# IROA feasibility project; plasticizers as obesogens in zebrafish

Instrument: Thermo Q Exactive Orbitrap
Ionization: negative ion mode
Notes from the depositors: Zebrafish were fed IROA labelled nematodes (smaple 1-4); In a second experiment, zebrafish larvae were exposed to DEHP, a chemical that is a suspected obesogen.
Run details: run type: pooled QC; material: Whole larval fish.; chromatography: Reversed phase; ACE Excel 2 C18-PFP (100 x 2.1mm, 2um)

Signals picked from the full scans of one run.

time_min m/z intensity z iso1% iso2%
0.73 193.035 9.7e5 1 7 -
0.73 221.030 9.3e5 - - -
0.73 159.030 9.1e5 - - -
0.73 178.048 8.9e5 - - -
0.73 219.045 6.9e5 - - -
0.73 281.004 5.6e5 - - -
0.73 258.983 2.4e6 1 7 -
0.74 165.040 3.7e6 - - -
0.74 195.051 2.1e6 - - -
0.74 367.105 1.0e7 1 17 2
0.74 366.108 2.6e6 - - -
0.74 124.991 1.7e6 - - -
0.74 78.918 1.0e6 - - -
0.74 80.916 1.0e6 - - -
0.74 163.025 5.5e5 - - -
0.75 276.040 2.6e6 - - -
0.75 241.029 6.4e5 1 16 35
0.75 277.037 9.6e6 1 9 -
0.75 295.047 1.9e6 1 9 -
0.75 353.089 7.9e5 - - -
0.75 129.019 7.4e5 - - -
0.75 163.018 7.1e5 - - -
0.75 177.002 5.7e5 - - -
0.75 132.995 2.6e6 - - -
0.75 219.033 1.9e6 1 8 -
0.75 242.051 1.3e6 - - -
0.75 225.986 6.8e5 - - -
0.75 128.035 6.4e5 - - -
0.75 131.998 6.3e5 - - -
0.75 157.027 5.9e5 - - -
0.76 292.073 3.9e6 1 10 34
0.76 242.079 1.5e6 1 7 -
0.76 204.005 1.3e6 - - -
0.76 269.051 7.7e5 - - -
0.76 146.046 1.6e7 1 6 1
0.76 323.079 7.1e6 1 12 3
0.76 322.082 1.9e6 - - -
0.76 233.011 1.2e6 - - -
0.76 203.067 1.1e6 1 9 -
0.76 279.053 1.9e6 1 11 3
0.76 75.008 5.9e5 - - -
0.76 278.057 5.4e5 - - -
0.77 189.021 1.1e6 1 8 -
0.77 256.059 7.7e5 - - -
0.77 346.089 7.1e5 1 16 -
0.77 89.024 1.2e6 - - -
0.77 210.065 1.2e6 - - -
0.77 232.046 8.2e5 - - -
0.77 174.089 6.6e6 1 6 1
0.78 135.030 2.8e7 1 4 -
0.78 179.056 6.5e6 1 7 2
0.78 131.082 1.1e6 1 7 -
0.78 164.039 2.1e6 - - -
0.78 126.905 1.3e6 - - -
0.79 200.965 1.8e6 1 5 2
0.79 110.970 9.8e5 1 3 -
0.79 161.009 1.7e6 - - -
0.80 157.037 2.4e6 1 4 -
0.81 152.002 5.7e5 1 3 6
0.81 403.060 8.7e5 1 13 4
0.81 82.954 7.2e5 - - -
0.82 199.037 8.4e6 1 7 35
0.82 313.065 3.2e6 1 12 -
0.82 207.051 1.1e6 1 8 -
0.83 209.066 1.1e7 1 8 2
0.83 191.056 1.9e6 1 8 1
0.83 152.986 7.6e5 - - -
0.83 105.019 4.4e6 1 4 1
0.83 132.030 8.3e5 - - -
0.83 110.976 5.6e5 - - -
0.83 394.182 1.5e6 1 17 -
0.84 149.046 1.9e6 1 6 -
0.84 686.272 1.0e6 - - -
0.85 114.056 5.9e5 - - -
0.85 605.157 2.8e6 1 25 6
0.86 220.939 7.3e5 - - -
0.86 75.008 5.8e5 - - -
0.87 637.092 5.7e5 - - -
0.88 315.042 1.3e7 1 11 -
0.88 343.995 8.6e6 1 25 3
0.88 215.067 3.0e6 1 9 2
0.88 307.079 7.1e5 1 14 -
0.89 607.129 1.1e6 1 21 -
0.89 161.009 9.6e5 - - -
0.89 130.062 9.5e5 1 8 -
0.90 291.084 2.1e8 1 11 2
0.90 335.074 2.3e6 1 13 -
0.90 335.048 1.5e6 1 13 -
0.90 583.175 1.3e6 1 26 6
0.90 254.982 3.3e6 1 8 4
0.90 356.993 7.0e5 1 19 -
0.90 88.040 5.7e5 - - -
0.91 352.997 1.7e6 1 11 59
0.92 247.093 7.1e5 1 10 -
0.92 163.025 1.1e6 1 6 -
0.93 112.051 9.4e5 - - -
0.94 177.041 1.9e6 1 7 1
0.94 458.107 6.2e5 1 18 -
0.94 166.018 2.0e6 1 4 5
0.94 744.282 1.4e6 1 31 10
0.95 119.035 2.3e6 1 5 1
0.96 452.190 2.9e6 1 21 5
0.96 146.082 8.7e5 1 8 -
0.96 206.103 2.5e6 1 9 2
0.97 250.093 1.2e6 1 10 2
0.97 340.089 8.0e5 1 12 3
1.05 133.014 5.6e6 1 5 1
1.06 174.956 8.0e5 - - -
1.08 200.965 1.6e6 - - -
1.08 146.046 1.2e6 1 6 -
1.09 369.005 1.4e6 - - -
1.10 191.020 1.3e6 1 8 1
1.10 220.939 8.0e5 - - -
1.10 110.970 9.3e5 - - -
1.10 184.059 6.0e5 - - -
1.11 116.071 3.3e6 - - -
1.11 112.985 2.7e6 1 2 1
1.12 119.035 6.6e6 1 4 1
1.17 91.003 2.7e6 - - -
1.17 116.035 3.5e6 1 6 -
1.18 186.046 2.0e6 - - -
1.18 146.082 8.2e5 - - -
1.18 117.019 5.7e5 - - -
1.18 187.041 8.0e6 1 8 1
1.19 118.998 7.0e5 - - -
1.19 103.004 5.7e5 - - -
1.21 133.014 2.9e7 - - -
1.21 87.008 4.3e6 - - -
1.21 129.017 5.4e5 - - -
1.21 201.038 6.7e6 - - -
1.21 307.035 8.5e5 1 9 -
1.21 71.013 7.9e5 - - -
1.21 89.024 6.0e8 1 3 1
1.21 177.041 4.9e6 1 8 -
1.21 179.056 2.0e6 - - -
1.21 149.009 2.0e6 1 7 -
1.21 157.011 8.3e5 - - -
1.21 193.035 6.8e5 - - -
1.21 85.004 5.8e5 - - -
1.21 134.017 1.3e6 - - -
1.22 263.008 7.9e5 - - -
1.23 201.001 9.6e5 - - -
1.24 91.028 8.9e5 - - -
1.26 254.982 5.5e5 1 8 4
1.27 133.051 1.1e6 1 6 -
1.27 187.072 5.6e5 1 9 -
1.35 111.020 7.6e5 1 5 -
1.35 133.051 6.4e5 1 6 -
1.38 220.939 5.9e5 1 6 -
1.38 148.044 2.8e6 1 5 5
1.41 243.061 2.7e6 1 10 2
1.50 147.030 2.7e6 1 6 1
1.59 129.019 5.1e6 1 6 1
1.60 173.986 1.5e6 1 5 5
1.68 174.956 9.5e5 - - -
1.74 279.060 5.5e5 1 11 -
1.74 240.012 5.4e5 1 9 2
1.75 196.022 7.7e5 - - -
1.75 257.078 6.4e5 1 10 -
1.76 128.035 3.2e7 1 6 1
1.76 318.046 5.6e5 1 15 -
1.79 278.998 1.7e6 1 9 3
1.79 257.016 8.7e6 1 7 2
1.79 357.032 2.8e6 1 12 -
1.79 168.018 1.1e6 - - -
1.80 335.048 5.3e7 1 12 2
1.80 166.013 2.6e6 - - -
1.80 167.021 9.3e7 1 5 1
1.80 229.022 1.3e6 1 7 -
1.84 191.020 8.6e6 1 7 2
1.84 197.040 9.3e5 - - -
1.95 153.067 2.6e6 1 8 -
1.99 135.031 1.1e7 1 6 -
2.01 117.019 1.1e6 1 5 -
2.08 103.040 1.1e7 1 4 1
2.08 171.027 9.8e5 - - -
2.18 130.051 2.0e6 1 5 1
2.19 130.087 1.6e6 1 6 -
2.19 147.030 1.3e6 1 6 1
2.25 117.019 9.8e6 1 4 1
2.25 121.033 6.2e5 - - -
2.29 229.069 6.9e5 1 9 3
2.29 103.040 2.0e7 1 5 1
2.30 171.027 8.1e5 1 6 -
2.46 151.026 3.5e6 1 5 1
2.47 189.041 2.2e6 1 8 1
2.47 220.939 7.8e5 1 7 -
2.49 130.087 2.2e6 1 7 -
2.56 188.002 8.0e5 1 6 -
2.77 333.056 9.5e5 1 13 3
2.78 243.061 2.1e6 1 10 2
2.78 289.068 1.2e6 1 13 2
2.85 89.024 6.3e5 - - -
3.07 89.991 8.1e5 - - -
3.18 197.031 1.6e6 1 7 -
3.18 167.021 8.8e5 1 6 -
3.37 186.087 5.4e5 1 5 -
3.38 116.983 4.3e6 - - -
3.38 383.123 8.1e5 1 22 4
3.38 180.066 8.4e6 1 10 1
